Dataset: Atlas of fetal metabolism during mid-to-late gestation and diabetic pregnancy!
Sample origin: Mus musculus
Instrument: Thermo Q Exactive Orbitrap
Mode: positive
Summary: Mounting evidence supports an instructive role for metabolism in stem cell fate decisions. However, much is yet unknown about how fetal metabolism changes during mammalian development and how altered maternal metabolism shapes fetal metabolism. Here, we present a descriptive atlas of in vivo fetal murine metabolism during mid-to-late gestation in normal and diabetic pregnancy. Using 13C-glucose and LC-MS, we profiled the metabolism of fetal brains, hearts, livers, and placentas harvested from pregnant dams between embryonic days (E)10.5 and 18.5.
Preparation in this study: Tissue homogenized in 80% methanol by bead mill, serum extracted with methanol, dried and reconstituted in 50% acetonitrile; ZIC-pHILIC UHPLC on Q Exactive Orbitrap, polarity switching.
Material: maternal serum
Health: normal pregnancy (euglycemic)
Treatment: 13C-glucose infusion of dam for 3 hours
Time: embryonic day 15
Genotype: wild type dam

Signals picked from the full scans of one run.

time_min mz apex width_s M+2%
20.31 312.9051 2.2e4 78 -
20.31 442.8990 1.4e4 71 -
20.31 186.9114 1.4e4 135 -
20.31 654.8262 9.2e3 57 -
20.31 128.9372 7.6e3 121 -
20.31 614.8106 5.5e3 49 -
20.31 169.0853 4.8e3 139 -
20.31 117.1386 4.3e3 14 -
20.36 296.9170 1.6e5 110 3
20.36 318.8987 1.2e5 74 -
20.36 274.9091 1.2e5 78 -
20.36 380.8987 7.7e4 78 -
20.36 358.9169 5.5e4 103 -
20.36 136.0212 5.5e4 373 -
20.36 484.8934 5.2e4 121 -
20.36 526.8810 5.2e4 60 -
20.36 180.9634 3.3e4 142 -
20.36 486.8627 2.5e4 60 -
20.36 464.8808 2.4e4 64 -
20.36 228.9503 2.4e4 156 -
20.36 548.8628 2.4e4 60 -
20.36 648.8186 2.1e4 81 -
20.36 212.9350 2.1e4 85 -
20.36 632.8449 1.7e4 53 -
20.36 610.8627 1.7e4 57 -
20.36 356.8966 1.5e4 74 -
20.36 586.8184 1.3e4 106 -
20.36 716.8267 1.2e4 53 -
20.36 378.8780 1.2e4 42 -
20.36 694.8447 1.2e4 53 -
20.36 286.9271 1.1e4 82 -
20.36 710.8186 1.1e4 160 -
20.36 524.8184 9.6e3 157 -
20.36 306.9008 9.1e3 139 -
20.36 128.9691 7.7e3 121 -
20.36 800.8083 7.7e3 35 -
20.36 266.8960 6.8e3 121 -
20.36 676.8090 6.7e3 24 -
20.36 592.8264 6.2e3 32 -
20.36 294.9216 6.1e3 89 -
20.36 266.9210 6.0e3 117 -
20.36 550.8081 6.0e3 100 -
20.36 168.9694 6.0e3 92 -
20.36 608.8001 5.9e3 46 -
20.36 204.9221 5.6e3 121 -
20.36 240.9297 5.4e3 81 -
20.36 306.9134 5.4e3 71 -
20.36 187.1323 4.8e3 28 -
20.36 506.8474 4.7e3 46 -
20.36 168.9382 4.2e3 28 -
20.36 502.8113 4.0e3 24 -
20.42 234.9169 2.7e5 103 -
20.42 274.9351 6.3e4 128 -
20.42 340.8805 5.2e4 64 -
20.42 402.8807 4.2e4 71 -
20.42 380.8731 2.2e4 60 -
20.42 424.8626 2.2e4 60 -
20.42 271.1423 2.1e4 56 -
20.42 184.9608 2.1e4 153 -
20.42 446.8444 1.7e4 57 -
20.42 570.8444 1.6e4 60 -
20.42 732.8004 1.4e4 64 -
20.42 362.0216 1.1e4 139 -
20.42 450.8487 8.6e3 135 -
20.42 816.7824 8.4e3 82 -
20.42 508.8447 7.0e3 42 -
20.42 692.7812 6.9e3 57 -
20.42 128.9144 6.7e3 85 -
20.42 546.8002 5.9e3 60 -
20.42 900.7642 5.3e3 38 -
20.42 530.8270 4.9e3 28 -
20.42 463.1446 4.9e3 32 -
20.42 552.8089 4.6e3 21 -
20.48 140.9711 7.4e4 164 -
20.48 206.9427 5.2e4 139 -
20.48 250.9321 2.9e4 150 -
20.48 502.8366 1.8e4 175 -
20.48 670.8003 1.1e4 78 -
20.48 402.0141 8.3e3 128 -
20.48 372.8703 8.1e3 178 -
20.48 444.8478 7.1e3 89 -
20.48 168.9213 6.3e3 46 -
20.48 698.7939 6.1e3 24 -
20.48 378.9034 5.8e3 100 -
20.48 794.8010 5.8e3 53 -
20.48 350.8906 5.8e3 85 -
20.48 456.8525 5.5e3 81 -
20.54 252.9273 2.2e4 78 -
20.54 440.8365 1.5e4 175 -
20.54 462.8185 1.5e4 160 -
20.54 296.0502 1.4e4 153 -
20.54 130.9575 5.6e3 78 -
20.54 137.0245 4.8e3 35 -
20.54 568.7817 4.1e3 14 -
20.59 284.9192 1.2e4 153 -
20.59 596.8322 6.7e3 96 -
20.59 630.7830 5.2e3 42 -
20.59 832.7567 5.1e3 39 -
20.71 145.0184 2.3e4 345 -
20.71 328.8795 1.6e4 186 -
20.71 141.1269 6.5e3 290 -
20.71 118.0504 4.9e3 133 -
20.71 101.0711 4.2e3 46 -
20.78 500.8677 2.4e4 200 -
20.78 81.0174 8.6e3 334 -
20.78 125.0959 5.0e3 190 -
20.83 126.0546 7.8e3 21 -
20.83 288.8876 6.7e3 181 -
20.83 388.8461 5.0e3 29 -
20.83 177.1481 4.6e3 28 -
20.83 89.0712 4.6e3 119 -
20.83 200.9501 4.3e3 35 -
20.89 142.0052 2.8e4 344 -
20.89 196.9373 1.1e4 217 -
20.89 330.8621 6.6e3 35 -
20.95 212.0522 9.4e3 78 -
20.95 596.7843 8.3e3 35 -
20.95 366.8653 7.2e3 171 -
20.95 344.8535 7.2e3 56 -
20.95 466.8230 6.0e3 156 -
20.95 352.8441 5.1e3 21 -
20.95 146.9311 5.0e3 49 -
20.95 144.9211 5.0e3 70 -
20.95 188.0911 4.2e3 14 -
20.95 450.8025 4.1e3 21 -
21.01 212.0628 3.5e4 49 -
21.01 222.9165 3.2e4 217 -
21.01 212.0146 2.9e4 21 -
21.01 300.8934 9.9e3 192 -
21.01 382.8403 7.6e3 64 -
21.01 377.9954 6.7e3 78 -
21.01 680.7670 5.6e3 25 -
21.01 400.8528 4.9e3 35 -
21.07 212.1783 2.5e4 21 -
21.07 220.8956 8.5e3 203 -
21.07 344.8824 7.1e3 74 -
21.07 388.8023 6.2e3 25 -
21.07 80.9542 5.9e3 71 -
21.07 89.1076 5.8e3 198 -
21.07 202.8853 5.6e3 35 -
21.07 316.8820 4.9e3 28 -
21.07 406.8381 4.9e3 25 -
21.07 540.8293 4.5e3 74 -
21.13 200.8933 1.5e5 57 -
21.13 156.9450 3.4e4 81 -
21.13 188.1751 2.7e4 106 -
21.13 378.8707 2.0e4 91 -
21.13 306.8827 1.9e4 53 -
21.13 244.8826 1.5e4 50 -
21.13 266.9060 1.5e4 217 -
21.13 366.8204 1.3e4 50 -
21.13 574.8026 1.2e4 42 -
21.13 322.8308 1.1e4 49 -
21.13 356.0138 8.6e3 88 -
21.13 516.8416 8.2e3 39 -
21.13 544.8003 7.1e3 39 -
21.13 84.0448 6.5e3 314 -
21.13 304.8615 5.8e3 42 -
21.13 338.8501 5.6e3 28 -
21.13 490.8207 5.0e3 21 -
21.13 512.8022 4.8e3 21 -
21.13 176.1275 4.4e3 18 -
21.13 150.0263 4.2e3 142 -
21.18 212.1259 3.4e4 21 -
21.18 282.8384 3.4e4 50 -
21.18 202.8914 2.2e4 57 -
21.18 344.8384 2.1e4 46 -
21.18 180.9034 1.7e4 98 -
21.18 428.8203 1.3e4 42 -
21.18 312.0242 8.1e3 71 -
21.18 590.7763 7.9e3 24 -
21.18 288.1946 4.7e3 149 -
21.18 212.9110 4.5e3 21 -
21.18 338.8764 4.5e3 43 -
21.24 278.9110 1.0e4 74 -
21.24 298.8122 8.9e3 35 -
21.24 96.9279 7.4e3 46 -
21.24 398.8148 4.7e3 35 -
21.24 258.8513 4.6e3 32 -
21.24 478.8287 4.3e3 35 -
21.30 216.8670 3.9e4 46 -
21.30 212.0594 3.4e4 21 -
21.30 260.8566 1.8e4 43 -
21.30 238.8905 1.6e4 50 -
21.30 138.9190 1.6e4 56 -
21.30 288.0056 9.9e3 56 -
21.30 316.8673 8.8e3 49 -
21.30 284.8365 8.8e3 35 -
21.30 322.9009 7.5e3 84 -
21.30 360.8124 6.0e3 25 -
21.30 444.7935 5.1e3 21 -
21.30 382.7940 5.0e3 25 -
21.30 262.8547 4.7e3 14 -
21.30 346.8364 4.2e3 17 -
21.36 176.8748 8.2e4 43 -
21.36 178.8729 1.8e4 43 -
21.36 394.8444 1.6e4 53 -
21.36 322.8568 1.1e4 43 -
21.36 218.8651 8.5e3 43 -
21.36 157.9790 8.4e3 77 -
21.36 476.7927 6.5e3 64 -
21.36 371.9879 5.1e3 25 -
21.36 560.7743 4.7e3 50 -
21.42 172.9189 1.1e4 49 -
21.42 182.9484 6.1e3 67 -
21.42 421.1716 5.0e3 53 -
21.48 94.9298 5.1e4 53 -
21.48 142.0261 2.6e4 81 -
21.48 234.9219 1.7e4 67 -
21.48 139.0290 1.2e4 276 -
21.48 196.8773 1.2e4 53 -
21.48 212.9402 1.1e4 67 -
21.48 212.1359 1.1e4 56 -
21.48 228.0059 9.4e3 81 -
21.48 212.0732 9.2e3 60 -
21.48 328.8728 7.0e3 35 -
21.48 243.9795 6.4e3 53 -
21.48 198.9224 6.2e3 39 -
21.48 250.8960 5.7e3 25 -
21.48 294.8846 4.4e3 21 -
21.54 312.8987 2.0e4 74 -
21.54 212.1028 2.0e4 187 -
21.54 372.8618 8.5e3 42 -
21.54 174.8954 8.2e3 35 -
21.54 416.8537 6.6e3 53 -
21.54 212.0672 4.1e3 15 -
21.54 492.7660 4.1e3 22 -
21.60 136.0211 5.0e4 14 -
21.60 212.1251 2.8e4 32 -
21.60 211.9564 2.0e4 67 -
21.60 158.9215 1.6e4 77 -
21.60 454.8110 1.6e4 56 -
21.60 212.1729 1.5e4 14 -
21.60 218.0417 1.3e4 252 -
21.60 291.9300 4.9e3 35 -
21.60 472.8206 4.8e3 36 -
21.60 294.9009 4.7e3 49 -
21.60 118.0523 4.5e3 21 -
21.60 470.7866 4.3e3 25 -
21.66 290.9168 1.7e4 60 -
21.66 235.9560 1.3e4 67 -
21.66 406.8497 9.9e3 42 -
21.66 316.8956 6.9e3 53 -
21.66 450.8388 6.7e3 42 -
21.66 279.0922 5.0e3 98 -
21.66 194.9422 4.9e3 36 -
21.72 289.9329 3.5e4 66 -
21.72 356.8881 2.0e4 77 -
21.72 101.0598 5.4e3 186 -
21.72 238.9192 4.9e3 36 -
21.72 216.9238 4.5e3 53 -
21.72 298.8979 4.2e3 25 -
21.72 219.0261 3.8e3 35 -
21.72 238.1790 3.6e3 39 -
21.72 91.0541 3.6e3 25 -
21.77 390.8756 2.4e4 66 -
21.77 391.9096 7.6e3 60 -
21.77 212.1207 5.0e3 25 -
21.84 212.1773 3.8e4 24 -
21.84 434.8653 2.2e4 77 -
21.84 367.9098 2.1e4 66 -
21.84 394.8728 1.1e4 56 -
21.84 468.8527 9.1e3 86 -
21.84 313.9325 8.3e3 80 -
21.84 137.0805 6.1e3 269 -
21.84 368.8936 5.3e3 45 -
21.84 118.1203 5.0e3 31 -
21.84 538.7950 4.7e3 46 -
21.84 108.0444 4.5e3 32 -
21.84 151.0861 4.3e3 38 -
21.84 117.1386 3.9e3 35 -
21.89 438.8373 1.9e4 118 -
21.89 212.0092 1.3e4 21 -
21.89 210.0713 5.8e3 63 -
21.89 152.0702 5.1e3 126 -
21.89 198.1484 4.0e3 53 -
21.95 212.1384 7.0e3 39 -
21.95 552.8343 6.3e3 72 -
22.06 554.8113 6.8e3 66 -
22.06 136.0423 6.1e3 108 -
22.12 251.9772 3.6e4 86 -
22.12 216.0472 2.0e4 69 -
22.12 294.0240 1.4e4 79 -
22.12 188.0237 5.8e3 87 -
22.12 118.1002 4.8e3 34 -
22.12 143.0698 4.7e3 76 -
22.12 254.0626 4.7e3 31 -
22.12 118.0521 4.5e3 27 -
22.12 236.9975 4.1e3 17 -
22.18 119.0395 1.3e5 300 -
22.18 197.0163 1.2e5 80 -
22.18 250.9933 6.8e4 76 -
22.18 124.0967 3.7e4 814 -
22.18 121.0187 2.8e4 236 -
22.18 102.0551 2.7e4 676 -
22.18 163.0289 2.3e4 300 -
22.18 195.9766 2.0e4 100 -
22.18 277.9565 1.9e4 86 -
22.18 196.9663 1.8e4 76 -
22.18 95.0398 1.5e4 147 -
22.18 162.0701 1.5e4 344 -
22.18 222.9455 1.1e4 104 -
22.18 275.9423 9.0e3 83 -
22.18 260.9422 7.2e3 55 -
22.18 308.0896 7.0e3 59 -
22.18 223.9791 6.4e3 66 -
22.18 144.0425 6.3e3 283 -
22.18 215.1017 5.9e3 176 -
22.18 199.9970 5.5e3 55 -
22.18 171.1722 5.4e3 28 -
22.18 155.1425 5.4e3 251 -
22.18 186.1063 5.4e3 80 -
22.18 198.0160 5.4e3 55 -
22.18 159.1013 5.4e3 183 -
22.18 180.9635 5.2e3 48 -
22.18 235.1165 4.7e3 67 -
22.18 117.0658 4.7e3 56 -
22.18 110.0601 4.6e3 70 -
22.18 187.0957 3.6e3 24 -
22.23 195.9823 5.2e4 104 -
22.23 198.0004 4.7e4 113 -
22.23 173.0164 4.6e4 76 -
22.23 174.0004 4.4e4 79 -
22.23 219.9821 4.1e4 128 -
22.23 233.9669 2.9e4 79 -
22.23 340.9144 2.4e4 76 -
22.23 178.9682 1.8e4 66 -
22.23 120.0235 1.7e4 327 -
22.23 199.9795 1.6e4 72 -
22.23 257.9665 1.1e4 96 -
22.23 200.9315 1.1e4 55 -
22.23 180.0023 1.0e4 62 -
22.23 174.0128 1.0e4 66 -
22.23 360.9008 9.3e3 45 -
22.23 450.0090 8.0e3 105 -
22.23 313.9536 7.9e3 62 -
22.23 118.0055 7.7e3 251 -
22.23 182.0284 7.0e3 90 -
22.23 251.9924 6.8e3 55 -
22.23 316.9899 6.7e3 59 -
22.23 371.0994 6.6e3 150 -
22.23 331.9428 6.5e3 48 -
22.23 210.0606 6.2e3 62 -
22.23 454.8670 6.2e3 34 -
22.23 271.0893 5.3e3 34 -
22.23 139.0750 5.3e3 201 -
22.23 298.9583 4.9e3 34 -
22.23 134.0807 4.9e3 73 -
22.23 336.9510 4.8e3 24 -
22.23 141.0654 4.6e3 98 -
22.23 338.8934 4.4e3 27 -
22.23 232.1177 4.2e3 14 -
22.23 253.9662 4.0e3 45 -
22.23 216.1227 4.0e3 69 -
22.29 274.9931 4.6e4 86 -
22.29 269.0036 3.0e4 62 -
22.29 212.0574 2.5e4 31 -
22.29 76.0398 2.2e4 159 -
22.29 471.8816 8.3e3 41 -
22.29 275.9558 7.1e3 66 -
22.29 334.9598 6.3e3 48 -
22.29 200.9501 5.7e3 34 -
22.29 178.9924 4.8e3 31 -
22.29 96.0238 4.7e3 59 -
22.29 354.0344 4.3e3 38 -
22.29 415.9119 4.2e3 21 -
22.29 108.0444 3.7e3 17 -
22.35 274.9429 2.8e4 79 -
22.35 156.0023 1.6e4 73 -
22.35 256.9826 1.2e4 102 -
22.35 162.0449 1.2e4 268 -
22.35 274.9585 1.1e4 68 -
22.35 155.9897 9.9e3 76 -
22.35 282.9241 9.1e3 62 -
22.35 277.9684 7.8e3 55 -
22.35 138.0701 7.7e3 187 -
22.35 437.8942 6.4e3 48 -
22.35 278.9268 5.9e3 48 -
22.35 355.9449 5.8e3 45 -
22.35 295.9661 5.0e3 31 -
22.35 169.0853 4.9e3 105 -
22.41 273.9590 9.7e4 76 -
22.41 346.9806 6.4e4 75 11
22.41 297.9590 4.0e4 95 -
22.41 296.9249 3.1e4 76 -
22.41 300.9218 2.0e4 68 -
22.41 538.8373 1.2e4 65 -
22.41 352.9700 1.0e4 92 -
22.41 191.0269 7.9e3 48 -
22.41 164.0241 6.5e3 115 -
22.41 511.9003 5.3e3 38 -
22.41 133.0968 5.1e3 48 -
22.41 160.0599 4.9e3 84 -
22.41 275.9925 4.7e3 38 -
22.41 516.8558 4.7e3 21 -
22.41 466.9262 4.7e3 27 -
22.41 225.1222 4.2e3 55 -
22.46 378.8991 3.2e4 85 -
22.46 135.0663 1.6e4 301 -
22.46 212.0531 1.1e4 116 -
